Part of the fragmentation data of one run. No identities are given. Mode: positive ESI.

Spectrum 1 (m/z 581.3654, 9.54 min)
Abundant (above 50% of base peak)	581.3641,184.0725
Less abundant (10-50%)	185.0761
Low abundance (below 10%)	489.3329,86.0960

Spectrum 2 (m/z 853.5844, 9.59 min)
Abundant (above 50% of base peak)	853.5814
Low abundance (below 10%)	184.0720,104.1059,723.7206

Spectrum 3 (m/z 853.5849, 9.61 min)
Abundant (above 50% of base peak)	853.5817
Low abundance (below 10%)	184.0724,104.1066,244.2395,385.0389,142.0738

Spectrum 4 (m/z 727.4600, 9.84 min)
Abundant (above 50% of base peak)	727.4578
Low abundance (below 10%)	184.0724

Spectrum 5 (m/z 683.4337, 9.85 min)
Abundant (above 50% of base peak)	683.4310
Low abundance (below 10%)	683.5770

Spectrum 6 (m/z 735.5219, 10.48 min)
Abundant (above 50% of base peak)	735.5193
Low abundance (below 10%)	498.3750,184.0716,121.0672,474.3753

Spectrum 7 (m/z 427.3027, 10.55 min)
Abundant (above 50% of base peak)	427.2979
Less abundant (10-50%)	426.2889
Low abundance (below 10%)	426.9875

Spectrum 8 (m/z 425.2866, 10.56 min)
Abundant (above 50% of base peak)	425.2857

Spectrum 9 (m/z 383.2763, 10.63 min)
Abundant (above 50% of base peak)	383.2740,383.3084
Low abundance (below 10%)	383.1289,382.1277

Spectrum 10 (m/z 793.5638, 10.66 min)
Abundant (above 50% of base peak)	793.5609
Low abundance (below 10%)	184.0730,104.1068

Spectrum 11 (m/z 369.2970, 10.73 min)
Abundant (above 50% of base peak)	369.2964
Less abundant (10-50%)	368.4241,369.4268

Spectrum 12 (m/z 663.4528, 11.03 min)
Abundant (above 50% of base peak)	663.4554
Less abundant (10-50%)	589.2385
Low abundance (below 10%)	564.8506,562.1814,481.2833,125.1462,244.2253,116.9661,154.0435,526.0305

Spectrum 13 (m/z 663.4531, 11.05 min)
Abundant (above 50% of base peak)	663.4619
Low abundance (below 10%)	85.9703,537.3443,492.5875,598.8940,607.4169,93.0501,457.1054,51.9188,50.9279

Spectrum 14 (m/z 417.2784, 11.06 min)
Abundant (above 50% of base peak)	403.1897,221.0951,402.1801
Less abundant (10-50%)	389.1744,385.2511,346.1900,401.1765

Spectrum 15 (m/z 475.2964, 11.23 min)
Abundant (above 50% of base peak)	405.2182,335.1383
Less abundant (10-50%)	452.2195,457.8403,415.6511,184.7877,319.6920,265.0628,85.9206,105.9282

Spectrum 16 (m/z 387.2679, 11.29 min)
Abundant (above 50% of base peak)	387.2656
Low abundance (below 10%)	373.1420,372.1324,374.1502,371.1264,221.0940,109.0641,207.1156,123.0795,175.1467

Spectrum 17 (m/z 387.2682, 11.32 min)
Abundant (above 50% of base peak)	387.2661
Low abundance (below 10%)	371.2353,289.1572,261.1263,221.0952,109.0643,275.1411,295.2042,303.1727,372.2432

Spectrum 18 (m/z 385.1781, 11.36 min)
Abundant (above 50% of base peak)	385.1801
Less abundant (10-50%)	385.1350,385.2901
Low abundance (below 10%)	384.1338,384.3265,383.9988,384.4165

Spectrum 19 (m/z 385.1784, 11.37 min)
Abundant (above 50% of base peak)	385.1790
Less abundant (10-50%)	385.1407,385.2905
Low abundance (below 10%)	385.2500,384.1349,384.3255,384.4189,383.9969

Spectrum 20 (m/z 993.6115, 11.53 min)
Abundant (above 50% of base peak)	993.6094
Less abundant (10-50%)	535.3234,481.2749
Low abundance (below 10%)	681.3766,956.7545,461.2863,552.4510,94.1068,467.5511,197.1378

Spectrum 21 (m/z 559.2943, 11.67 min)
Abundant (above 50% of base peak)	559.2922

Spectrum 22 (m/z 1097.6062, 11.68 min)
Abundant (above 50% of base peak)	560.2954,561.2980,559.2920
Low abundance (below 10%)	600.3032,239.9784,136.8289,283.9324,344.1907,134.1342,649.4659

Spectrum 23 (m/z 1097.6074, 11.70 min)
Abundant (above 50% of base peak)	560.2958,559.2925,561.2981
Low abundance (below 10%)	601.3196,388.9047,1077.2888,281.9415,270.8924,126.0671,417.1925

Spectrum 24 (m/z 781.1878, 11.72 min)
Abundant (above 50% of base peak)	781.1843
Low abundance (below 10%)	465.7759,661.4686,259.2242,316.3486

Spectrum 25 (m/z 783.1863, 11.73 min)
Abundant (above 50% of base peak)	783.1822
Less abundant (10-50%)	227.1984,555.2098
Low abundance (below 10%)	385.1781,688.5167,716.2361,365.6533,640.5154,197.0166,311.7970

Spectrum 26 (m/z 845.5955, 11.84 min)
Abundant (above 50% of base peak)	845.5918
Low abundance (below 10%)	845.7924

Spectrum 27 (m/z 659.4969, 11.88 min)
Abundant (above 50% of base peak)	659.4986
Less abundant (10-50%)	571.4401,133.0849
Low abundance (below 10%)	533.8015,192.7845,567.9590,444.2893,87.8812,226.2589,86.1169

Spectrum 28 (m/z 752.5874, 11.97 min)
Abundant (above 50% of base peak)	227.1996
Less abundant (10-50%)	184.0723
Low abundance (below 10%)	545.4631,542.5532,561.6841,657.4805,328.7043,400.8250,624.4603,542.6467

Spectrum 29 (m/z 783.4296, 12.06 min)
Abundant (above 50% of base peak)	555.2188
Less abundant (10-50%)	783.4261,556.2221,270.9850
Low abundance (below 10%)	273.1793,329.0263,288.9950

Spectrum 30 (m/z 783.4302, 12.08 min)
Abundant (above 50% of base peak)	555.2186
Less abundant (10-50%)	783.4259,556.2219,270.9849
Low abundance (below 10%)	273.1791,329.0261,557.2180,288.9957

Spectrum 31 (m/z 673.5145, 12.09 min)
Abundant (above 50% of base peak)	673.5118
Less abundant (10-50%)	571.4421
Low abundance (below 10%)	631.4983,572.4437,463.2754,529.4304,104.1068,132.1020,133.0851,89.0596

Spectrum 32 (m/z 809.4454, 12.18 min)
Abundant (above 50% of base peak)	555.2179,809.4404,581.2336
Less abundant (10-50%)	270.9848,329.0263
Low abundance (below 10%)	299.1941,556.2210,273.1785,582.2374,288.9951

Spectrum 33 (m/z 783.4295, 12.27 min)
Abundant (above 50% of base peak)	555.2183
Less abundant (10-50%)	783.4252,556.2216
Low abundance (below 10%)	270.9848,273.1786,329.0256,288.9948

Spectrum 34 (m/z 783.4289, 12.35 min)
Abundant (above 50% of base peak)	555.2181
Less abundant (10-50%)	783.4250,556.2208
Low abundance (below 10%)	270.9845,273.1787,329.0258

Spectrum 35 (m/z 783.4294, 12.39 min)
Abundant (above 50% of base peak)	555.2177
Less abundant (10-50%)	783.4247,556.2208
Low abundance (below 10%)	270.9843,273.1784,329.0254

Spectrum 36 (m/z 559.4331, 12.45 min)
Abundant (above 50% of base peak)	108.9304,80.0040,457.3640,204.9184,89.9510,373.4372,360.4017,408.9142,376.2085,309.2058

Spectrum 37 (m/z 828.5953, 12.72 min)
Abundant (above 50% of base peak)	828.5915
Less abundant (10-50%)	400.3177
Low abundance (below 10%)	494.3055,220.2169,174.8058,121.9907,820.0936,152.0258,405.1456,182.8417

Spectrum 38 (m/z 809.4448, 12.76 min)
Abundant (above 50% of base peak)	555.2175,809.4397,581.2330
Less abundant (10-50%)	270.9843,299.1946,329.0259
Low abundance (below 10%)	273.1774,583.4234,230.9931,793.8578

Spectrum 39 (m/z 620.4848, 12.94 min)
Abundant (above 50% of base peak)	348.2493
Low abundance (below 10%)	482.5029,114.0540,128.9004,238.8290,168.1595,185.0273,254.8453,145.9533,502.9893

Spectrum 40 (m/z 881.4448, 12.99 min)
Abundant (above 50% of base peak)	603.2178,605.2332,881.4402
Less abundant (10-50%)	270.9849,604.2216,329.0260,606.2367,321.1784,323.1942
Low abundance (below 10%)	288.9959

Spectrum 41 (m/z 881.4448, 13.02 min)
Abundant (above 50% of base peak)	603.2177,605.2333,881.4406
Less abundant (10-50%)	270.9846,604.2208,329.0259,323.1940,606.2369,321.1788
Low abundance (below 10%)	288.9953

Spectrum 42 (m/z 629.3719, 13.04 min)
Abundant (above 50% of base peak)	629.3697
Low abundance (below 10%)	601.3334

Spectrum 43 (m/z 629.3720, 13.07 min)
Abundant (above 50% of base peak)	629.3697
Low abundance (below 10%)	629.4992,629.4572

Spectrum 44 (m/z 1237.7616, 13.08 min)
Abundant (above 50% of base peak)	630.3726,629.3701,631.3760
Low abundance (below 10%)	537.2822

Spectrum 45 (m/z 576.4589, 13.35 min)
Abundant (above 50% of base peak)	576.4656
Less abundant (10-50%)	348.2491,334.2346
Low abundance (below 10%)	304.2882,184.8535,574.2478,416.4663,58.9830,203.0180,466.9100

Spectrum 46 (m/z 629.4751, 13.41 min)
Abundant (above 50% of base peak)	597.4463,629.4685
Less abundant (10-50%)	331.1861
Low abundance (below 10%)	447.3465,359.1825,446.3444,81.0198,553.9777,301.1762,220.7579

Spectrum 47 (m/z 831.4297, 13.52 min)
Abundant (above 50% of base peak)	555.2183,831.4256,603.2182
Less abundant (10-50%)	270.9849,321.1794
Low abundance (below 10%)	329.0278,556.2231,273.1790,604.2148,288.9962

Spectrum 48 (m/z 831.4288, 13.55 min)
Abundant (above 50% of base peak)	555.2183,831.4255,603.2181
Less abundant (10-50%)	355.0686,299.0603,556.2224,270.9848,239.0939,604.2212,359.0265

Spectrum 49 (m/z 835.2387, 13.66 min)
Abundant (above 50% of base peak)	239.0941,299.0603,356.0692,167.0544,300.0613,301.0583,355.0680,357.0665,609.4447,240.0948

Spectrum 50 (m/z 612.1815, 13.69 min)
Abundant (above 50% of base peak)	357.0661,355.0681,239.0939
Less abundant (10-50%)	91.0567,356.0687,299.0603,301.0580,167.0547,241.0909,285.0079

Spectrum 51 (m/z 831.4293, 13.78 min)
Abundant (above 50% of base peak)	555.2178,603.2177,831.4256
Less abundant (10-50%)	270.9843,556.2214,329.0251,604.2210,321.1788
Low abundance (below 10%)	273.1783,288.9939

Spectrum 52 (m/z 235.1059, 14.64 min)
Abundant (above 50% of base peak)	235.1050
Less abundant (10-50%)	151.0384,111.0531
Low abundance (below 10%)	175.1113,217.1212,175.0754,179.1069,189.1266,189.0903,161.0952

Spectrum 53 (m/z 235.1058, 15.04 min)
Abundant (above 50% of base peak)	235.1045
Less abundant (10-50%)	151.0383,111.0530
Low abundance (below 10%)	175.1117,217.1211,217.0847,179.1055,175.0752,189.1267,161.0960

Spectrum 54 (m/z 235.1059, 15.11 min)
Abundant (above 50% of base peak)	235.1043
Less abundant (10-50%)	151.0383,111.0530
Low abundance (below 10%)	217.0843,175.0740,189.0910,179.1056,175.1108,217.1209,189.1263

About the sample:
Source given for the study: environmental samples
MS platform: LTQ Orbitrap Elite
Study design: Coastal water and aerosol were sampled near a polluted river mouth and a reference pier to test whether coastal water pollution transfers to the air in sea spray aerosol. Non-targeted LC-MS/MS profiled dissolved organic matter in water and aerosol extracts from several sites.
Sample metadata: method: LC-MS/MS positive mode, LTQ Orbitrap Elite; setting: surf zone; site: Border Field; latitude and longitude as deposited: 32.54 N, 117.13 W; extract: PPL solid-phase extraction; material: seawater or river water
Dataset: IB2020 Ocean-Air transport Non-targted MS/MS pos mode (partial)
